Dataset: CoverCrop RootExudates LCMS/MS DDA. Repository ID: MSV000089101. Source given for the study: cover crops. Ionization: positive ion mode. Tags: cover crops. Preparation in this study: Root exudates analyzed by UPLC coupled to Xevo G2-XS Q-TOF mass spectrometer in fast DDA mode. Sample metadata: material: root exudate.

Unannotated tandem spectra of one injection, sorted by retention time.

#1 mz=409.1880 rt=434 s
106.069 : 65; 123.086 : 87; 167.109 : 100; 171.078 : 52; 174.144 : 63; 175.114 : 70; 185.135 : 57; 243.150 : 73; 265.128 : 52; 299.181 : 73; 305.178 : 76; 326.291 : 57; 350.282 : 48; 363.238 : 49

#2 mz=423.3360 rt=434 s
112.112 : 15; 119.092 : 16; 121.101 : 26; 133.107 : 15; 135.115 : 18; 147.118 : 23; 161.132 : 16; 173.132 : 15; 189.166 : 22; 203.188 : 26; 215.182 : 18; 240.234 : 100; 241.238 : 21; 405.352 : 15

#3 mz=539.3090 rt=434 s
176.118 : 27; 262.120 : 21; 275.196 : 21; 306.718 : 50; 315.135 : 32; 316.145 : 39; 374.155 : 25; 389.826 : 23; 404.105 : 21; 437.093 : 29; 440.261 : 100; 441.261 : 48; 497.053 : 28; 498.908 : 58

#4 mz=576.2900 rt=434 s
99.044 : 75; 133.089 : 55; 194.125 : 75; 207.065 : 100; 216.114 : 61; 409.702 : 82; 411.113 : 69; 434.318 : 64; 442.221 : 58; 500.709 : 56; 540.789 : 79; 559.295 : 58; 559.316 : 56; 567.292 : 71

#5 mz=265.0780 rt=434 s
57.079 : 15; 84.056 : 11; 108.083 : 14; 121.028 : 25; 133.099 : 12; 149.023 : 100; 149.031 : 47; 157.110 : 15; 172.984 : 18; 195.130 : 18; 207.061 : 16; 220.237 : 12; 233.880 : 16; 236.142 : 14

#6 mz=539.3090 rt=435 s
147.117 : 24; 213.199 : 22; 224.135 : 22; 242.093 : 45; 261.091 : 23; 274.179 : 23; 301.132 : 26; 315.130 : 24; 440.260 : 100; 441.087 : 26; 465.250 : 22; 497.073 : 22; 510.276 : 27; 539.316 : 68

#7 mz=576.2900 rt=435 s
114.092 : 43; 199.157 : 49; 207.069 : 56; 238.134 : 63; 243.150 : 65; 274.893 : 52; 320.179 : 40; 366.165 : 48; 379.226 : 100; 434.319 : 40; 456.277 : 59; 465.500 : 67; 491.256 : 58; 497.253 : 44

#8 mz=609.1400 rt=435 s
149.026 : 12; 157.049 : 14; 179.032 : 94; 180.039 : 3; 207.067 : 15; 229.050 : 4; 247.059 : 4; 265.108 : 100; 266.111 : 9; 305.094 : 4; 385.090 : 35; 453.114 : 15; 453.129 : 6; 454.115 : 5

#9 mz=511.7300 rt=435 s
129.061 : 20; 149.131 : 18; 229.048 : 42; 261.027 : 49; 261.035 : 21; 271.057 : 72; 275.008 : 20; 335.035 : 31; 481.091 : 100; 482.099 : 18; 483.106 : 29; 491.235 : 82; 491.745 : 33; 492.243 : 30

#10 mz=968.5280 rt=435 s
503.747 : 1; 507.133 : 2; 564.182 : 1; 641.152 : 1; 657.315 : 1; 672.801 : 4; 768.893 : 1; 815.940 : 1; 835.259 : 2; 866.058 : 1; 869.399 : 1; 894.251 : 1; 928.915 : 1; 968.517 : 100

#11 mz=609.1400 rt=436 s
149.020 : 7; 149.031 : 6; 157.049 : 16; 179.031 : 91; 179.038 : 24; 180.040 : 4; 207.067 : 16; 265.108 : 100; 266.102 : 4; 266.113 : 5; 385.092 : 47; 386.095 : 8; 453.118 : 25; 454.114 : 6

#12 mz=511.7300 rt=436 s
207.070 : 33; 229.043 : 31; 229.054 : 26; 261.031 : 20; 271.061 : 59; 335.039 : 22; 407.090 : 28; 409.236 : 20; 481.081 : 91; 481.095 : 44; 491.233 : 100; 491.265 : 38; 491.736 : 27; 491.751 : 22
